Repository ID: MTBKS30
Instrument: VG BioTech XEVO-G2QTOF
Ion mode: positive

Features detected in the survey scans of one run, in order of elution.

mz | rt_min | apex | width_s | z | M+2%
739.351 | 5.08 | 1.4e3 | 2 | 1 | -
624.275 | 5.08 | 8.3e2 | 1 | - | -
249.148 | 5.09 | 7.0e2 | 2 | - | -
719.321 | 5.09 | 5.2e2 | 2 | - | -
549.215 | 5.09 | 8.9e2 | 2 | - | -
739.327 | 5.10 | 5.6e2 | 2 | - | -
469.252 | 5.10 | 4.9e2 | 1 | - | -
201.163 | 5.10 | 6.0e2 | 2 | - | -
609.303 | 5.10 | 5.1e2 | 1 | - | -
753.328 | 5.10 | 8.7e2 | 1 | - | -
531.207 | 5.10 | 5.3e2 | 1 | - | -
460.319 | 5.10 | 6.8e2 | 1 | - | -
469.260 | 5.10 | 5.1e2 | 1 | - | -
593.294 | 5.11 | 6.3e2 | 1 | - | -
442.309 | 5.11 | 5.5e2 | 1 | - | -
201.166 | 5.11 | 4.8e2 | 1 | - | -
725.389 | 5.11 | 1.3e3 | 1 | - | -
575.289 | 5.11 | 7.9e2 | 2 | - | -
460.312 | 5.12 | 6.7e2 | 2 | - | -
219.175 | 5.12 | 5.4e2 | 4 | - | -
689.361 | 5.13 | 6.3e2 | 2 | - | -
593.301 | 5.13 | 8.9e2 | 2 | - | -
689.353 | 5.13 | 6.9e2 | 1 | - | -
467.239 | 5.13 | 5.8e2 | 2 | - | -
207.065 | 5.13 | 4.8e2 | 3 | - | -
707.364 | 5.14 | 9.6e2 | 3 | - | -
737.323 | 5.14 | 9.4e2 | 1 | 1 | -
311.237 | 5.14 | 5.1e2 | 2 | - | -
285.221 | 5.14 | 6.0e2 | 1 | - | -
593.286 | 5.14 | 5.2e2 | 2 | - | -
305.246 | 5.14 | 4.7e2 | 1 | - | -
158.961 | 5.14 | 8.0e2 | 5 | - | -
203.180 | 5.14 | 7.2e2 | 3 | - | -
673.357 | 5.14 | 5.7e2 | 3 | - | -
707.349 | 5.14 | 5.7e2 | 1 | - | -
753.332 | 5.14 | 5.0e2 | 1 | - | -
303.233 | 5.14 | 6.1e2 | 3 | - | -
302.144 | 5.15 | 5.0e2 | 2 | - | -
691.369 | 5.15 | 1.2e3 | 2 | - | -
426.308 | 5.15 | 7.7e2 | 2 | - | -
443.313 | 5.15 | 5.2e2 | 1 | - | -
267.180 | 5.15 | 5.0e2 | 3 | - | -
255.211 | 5.15 | 7.3e2 | 3 | - | -
705.346 | 5.15 | 9.3e2 | 1 | - | -
407.293 | 5.15 | 6.4e2 | 2 | - | -
285.220 | 5.15 | 6.3e2 | 1 | - | -
191.143 | 5.15 | 5.9e2 | 5 | - | -
187.096 | 5.15 | 5.2e2 | 3 | - | -
207.066 | 5.15 | 5.1e2 | 2 | - | -
501.317 | 5.15 | 4.8e2 | 3 | - | -
692.372 | 5.15 | 5.0e2 | 2 | - | -
888.364 | 5.16 | 5.3e2 | 3 | - | -
689.346 | 5.16 | 4.9e2 | 1 | - | -
458.298 | 5.16 | 7.5e2 | 1 | - | -
267.173 | 5.16 | 8.5e2 | 1 | - | -
421.280 | 5.16 | 8.2e2 | 1 | - | -
181.123 | 5.16 | 6.8e2 | 3 | - | -
592.293 | 5.16 | 8.6e2 | 2 | - | -
301.215 | 5.17 | 6.2e2 | 4 | - | -
267.175 | 5.17 | 5.6e2 | 1 | - | -
443.318 | 5.17 | 6.2e2 | 2 | - | -
254.157 | 5.17 | 5.4e2 | 1 | - | -
339.109 | 5.17 | 1.1e3 | 8 | - | -
302.144 | 5.17 | 4.9e2 | 1 | - | -
517.316 | 5.18 | 6.8e2 | 3 | - | -
608.299 | 5.18 | 6.5e2 | 1 | - | -
593.292 | 5.18 | 5.3e2 | 1 | - | -
551.237 | 5.18 | 4.7e2 | 3 | - | -
536.235 | 5.18 | 9.6e2 | 2 | 1 | -
149.133 | 5.18 | 7.2e2 | 1 | - | -
201.164 | 5.18 | 6.0e2 | 3 | - | -
458.299 | 5.18 | 5.7e2 | 1 | - | -
576.299 | 5.18 | 9.6e2 | 2 | 1 | -
437.270 | 5.18 | 7.2e2 | 2 | - | -
203.179 | 5.18 | 6.3e2 | 2 | - | -
569.242 | 5.18 | 5.3e2 | 4 | - | -
573.269 | 5.18 | 1.1e3 | 1 | 1 | -
315.142 | 5.18 | 7.5e2 | 3 | - | -
458.303 | 5.18 | 5.5e2 | 2 | - | -
409.274 | 5.18 | 4.9e2 | 1 | - | -
407.295 | 5.19 | 5.7e2 | 1 | - | -
592.273 | 5.19 | 4.6e2 | 1 | - | -
550.220 | 5.19 | 9.5e2 | 3 | - | -
551.226 | 5.19 | 6.6e2 | 1 | - | -
425.303 | 5.19 | 1.0e3 | 3 | - | -
301.219 | 5.19 | 5.1e2 | 3 | - | -
175.149 | 5.19 | 4.6e2 | 3 | - | -
233.187 | 5.20 | 6.4e2 | 3 | - | -
399.147 | 5.20 | 7.5e2 | 3 | - | -
285.221 | 5.20 | 6.4e2 | 4 | - | -
469.266 | 5.20 | 6.3e2 | 0 | - | -
303.233 | 5.20 | 6.8e2 | 4 | - | -
327.232 | 5.20 | 5.2e2 | 3 | - | -
215.180 | 5.22 | 8.2e2 | 2 | - | -
405.278 | 5.22 | 6.3e2 | 3 | - | -
107.085 | 5.23 | 5.0e2 | 3 | - | -
573.274 | 5.23 | 6.9e2 | 1 | - | -
469.256 | 5.23 | 8.0e2 | 6 | - | -
1131.590 | 5.23 | 6.8e2 | 1 | - | -
451.248 | 5.23 | 6.0e2 | 4 | - | -
339.105 | 5.23 | 5.9e2 | 2 | - | -
1194.557 | 5.23 | 5.0e2 | 1 | - | -
1110.539 | 5.23 | 4.7e2 | 1 | - | -
1130.561 | 5.23 | 9.2e2 | 1 | - | -
170.090 | 5.24 | 1.2e3 | 3 | - | -
1130.581 | 5.24 | 1.1e3 | 2 | 1 | 31
609.791 | 5.24 | 8.2e2 | 2 | - | -
1214.519 | 5.24 | 5.0e2 | 1 | - | -
1194.519 | 5.24 | 5.4e2 | 1 | - | -
1213.049 | 5.25 | 1.3e3 | 2 | - | -
305.249 | 5.25 | 1.1e3 | 6 | - | -
420.189 | 5.25 | 4.6e2 | 2 | - | -
1054.507 | 5.25 | 6.6e2 | 2 | 1 | 50
1033.504 | 5.25 | 6.5e2 | 1 | - | -
404.189 | 5.25 | 1.6e3 | 3 | - | -
425.201 | 5.25 | 8.2e2 | 3 | - | -
874.358 | 5.25 | 7.1e2 | 2 | - | -
1196.601 | 5.25 | 9.2e2 | 1 | 1 | -
441.294 | 5.25 | 7.8e2 | 2 | - | -
1194.587 | 5.25 | 5.6e2 | 2 | - | -
286.637 | 5.25 | 5.2e2 | 3 | - | -
319.230 | 5.25 | 4.7e2 | 2 | - | -
1112.553 | 5.25 | 1.3e3 | 2 | - | -
1110.522 | 5.25 | 4.8e2 | 1 | - | -
1213.571 | 5.26 | 1.2e3 | 1 | - | -
1210.510 | 5.26 | 9.3e2 | 1 | - | -
265.156 | 5.26 | 6.6e2 | 1 | - | -
365.145 | 5.26 | 6.0e2 | 1 | - | -
339.109 | 5.26 | 5.6e2 | 1 | - | -
1212.522 | 5.26 | 5.1e2 | 1 | - | -
1113.580 | 5.26 | 5.5e2 | 3 | - | -
277.632 | 5.26 | 9.2e2 | 3 | 2 | -
1124.576 | 5.26 | 6.9e2 | 1 | 1 | -
233.189 | 5.26 | 4.9e2 | 2 | - | -
612.291 | 5.26 | 4.6e2 | 1 | - | -
1124.558 | 5.26 | 7.2e2 | 2 | - | -
567.239 | 5.27 | 5.0e2 | 1 | - | -
586.250 | 5.27 | 5.2e2 | 1 | - | -
1215.599 | 5.27 | 5.2e2 | 1 | - | -
158.961 | 5.27 | 7.4e2 | 5 | - | -
574.274 | 5.27 | 4.7e2 | 1 | - | -
301.217 | 5.28 | 9.4e2 | 2 | - | -
253.144 | 5.28 | 6.2e2 | 1 | - | -
287.238 | 5.28 | 8.2e2 | 6 | - | -
794.356 | 5.28 | 1.2e3 | 2 | 1 | -
319.226 | 5.28 | 8.2e2 | 3 | - | -
221.190 | 5.28 | 6.9e2 | 3 | - | -
321.243 | 5.28 | 6.2e2 | 1 | - | -
424.194 | 5.28 | 6.1e2 | 1 | - | -
592.309 | 5.28 | 5.8e2 | 1 | - | -
441.310 | 5.28 | 4.7e2 | 3 | - | -
547.256 | 5.29 | 6.5e2 | 1 | 1 | -
471.273 | 5.29 | 6.4e2 | 2 | - | -
303.236 | 5.29 | 9.4e2 | 1 | - | -
451.245 | 5.29 | 1.2e3 | 1 | - | -
483.219 | 5.29 | 6.0e2 | 1 | - | -
550.214 | 5.29 | 4.8e2 | 1 | - | -
285.221 | 5.29 | 8.8e2 | 7 | - | -
551.288 | 5.29 | 1.3e3 | 2 | 1 | -
301.220 | 5.30 | 7.6e2 | 1 | - | -
433.235 | 5.30 | 7.0e2 | 1 | - | -
937.527 | 5.30 | 6.6e2 | 1 | - | -
467.231 | 5.30 | 6.3e2 | 2 | - | -
568.231 | 5.30 | 1.3e3 | 3 | 1 | -
938.515 | 5.30 | 7.7e2 | 1 | - | -
487.275 | 5.30 | 6.1e2 | 2 | - | -
415.229 | 5.30 | 5.5e2 | 1 | - | -
547.251 | 5.30 | 4.7e2 | 2 | - | -
381.138 | 5.30 | 1.2e3 | 2 | - | -
303.233 | 5.30 | 1.1e3 | 3 | - | -
551.226 | 5.30 | 1.0e3 | 2 | - | -
365.144 | 5.30 | 6.0e2 | 2 | - | -
483.237 | 5.30 | 5.2e2 | 1 | - | -
1185.476 | 5.30 | 5.1e2 | 1 | 1 | -
433.243 | 5.31 | 7.2e2 | 1 | 1 | -
339.109 | 5.31 | 6.0e2 | 1 | - | -
407.293 | 5.31 | 5.9e2 | 1 | - | -
937.510 | 5.31 | 1.4e3 | 2 | - | -
1087.504 | 5.31 | 8.1e2 | 1 | 1 | -
531.207 | 5.31 | 7.1e2 | 3 | - | -
1104.475 | 5.31 | 6.8e2 | 1 | - | -
1105.510 | 5.31 | 5.7e2 | 1 | - | -
471.269 | 5.31 | 1.1e3 | 1 | - | -
938.525 | 5.31 | 7.1e2 | 1 | - | -
503.266 | 5.31 | 6.7e2 | 1 | - | -
267.210 | 5.31 | 4.7e2 | 3 | - | -
1069.481 | 5.31 | 1.0e3 | 2 | - | -
1151.554 | 5.31 | 8.1e2 | 2 | 1 | -
305.248 | 5.31 | 6.3e2 | 1 | - | -
175.148 | 5.31 | 4.6e2 | 3 | - | -
467.240 | 5.31 | 9.7e2 | 1 | - | -
938.508 | 5.31 | 7.0e2 | 1 | 1 | -
1070.502 | 5.31 | 4.8e2 | 2 | - | -
569.230 | 5.32 | 8.0e2 | 1 | - | -
1201.478 | 5.32 | 1.0e3 | 2 | - | -
453.269 | 5.32 | 9.3e2 | 1 | - | -
1202.466 | 5.32 | 8.3e2 | 2 | 1 | -
415.221 | 5.32 | 5.6e2 | 2 | - | -
1185.460 | 5.32 | 5.6e2 | 3 | - | -
971.522 | 5.32 | 8.7e2 | 3 | - | -
